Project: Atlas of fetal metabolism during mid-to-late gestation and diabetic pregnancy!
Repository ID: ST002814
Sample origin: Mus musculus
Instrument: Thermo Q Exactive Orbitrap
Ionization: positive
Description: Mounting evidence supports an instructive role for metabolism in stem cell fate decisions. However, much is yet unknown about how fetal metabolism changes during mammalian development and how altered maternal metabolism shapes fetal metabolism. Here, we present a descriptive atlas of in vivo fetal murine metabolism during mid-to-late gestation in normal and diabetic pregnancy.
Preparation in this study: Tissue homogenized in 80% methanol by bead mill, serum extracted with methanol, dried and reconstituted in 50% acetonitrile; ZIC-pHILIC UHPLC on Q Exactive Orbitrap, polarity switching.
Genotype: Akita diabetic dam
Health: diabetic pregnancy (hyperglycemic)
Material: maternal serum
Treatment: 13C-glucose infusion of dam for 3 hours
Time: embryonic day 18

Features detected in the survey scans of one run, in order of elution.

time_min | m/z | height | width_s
7.07 | 490.183 | 8.3e4 | 16
7.07 | 407.095 | 7.7e4 | 13
7.07 | 112.087 | 6.6e4 | 33
7.07 | 487.180 | 6.4e4 | 13
7.07 | 111.055 | 4.5e4 | 13
7.07 | 158.117 | 3.4e4 | 13
7.13 | 391.100 | 3.1e5 | 19
7.13 | 397.120 | 1.9e5 | 16
7.13 | 244.078 | 1.8e5 | 25
7.13 | 304.149 | 1.7e5 | 22
7.13 | 306.060 | 1.1e5 | 13
7.13 | 390.104 | 8.9e4 | 16
7.13 | 491.186 | 6.3e4 | 13
7.13 | 250.098 | 5.0e4 | 13
7.18 | 290.099 | 3.9e5 | 19
7.18 | 106.086 | 3.6e5 | 22
7.18 | 343.152 | 3.3e5 | 19
7.18 | 206.062 | 3.0e5 | 30
7.18 | 245.079 | 2.9e5 | 16
7.18 | 219.026 | 2.7e5 | 33
7.18 | 383.114 | 2.6e5 | 13
7.18 | 86.060 | 2.4e5 | 19
7.18 | 114.055 | 1.7e5 | 19
7.18 | 389.134 | 1.4e5 | 15
7.18 | 248.094 | 1.3e5 | 19
7.18 | 287.089 | 1.1e5 | 15
7.18 | 208.069 | 1.0e5 | 15
7.18 | 394.110 | 8.0e4 | 13
7.18 | 225.046 | 7.3e4 | 22
7.18 | 281.029 | 7.2e4 | 13
7.18 | 283.040 | 6.4e4 | 13
7.18 | 189.086 | 6.4e4 | 22
7.18 | 228.097 | 6.4e4 | 13
7.18 | 500.176 | 5.8e4 | 15
7.18 | 385.121 | 5.7e4 | 13
7.18 | 386.124 | 5.1e4 | 13
7.23 | 156.127 | 2.9e5 | 18
7.23 | 90.032 | 2.7e5 | 18
7.23 | 273.127 | 2.5e5 | 12
7.23 | 271.120 | 2.3e5 | 15
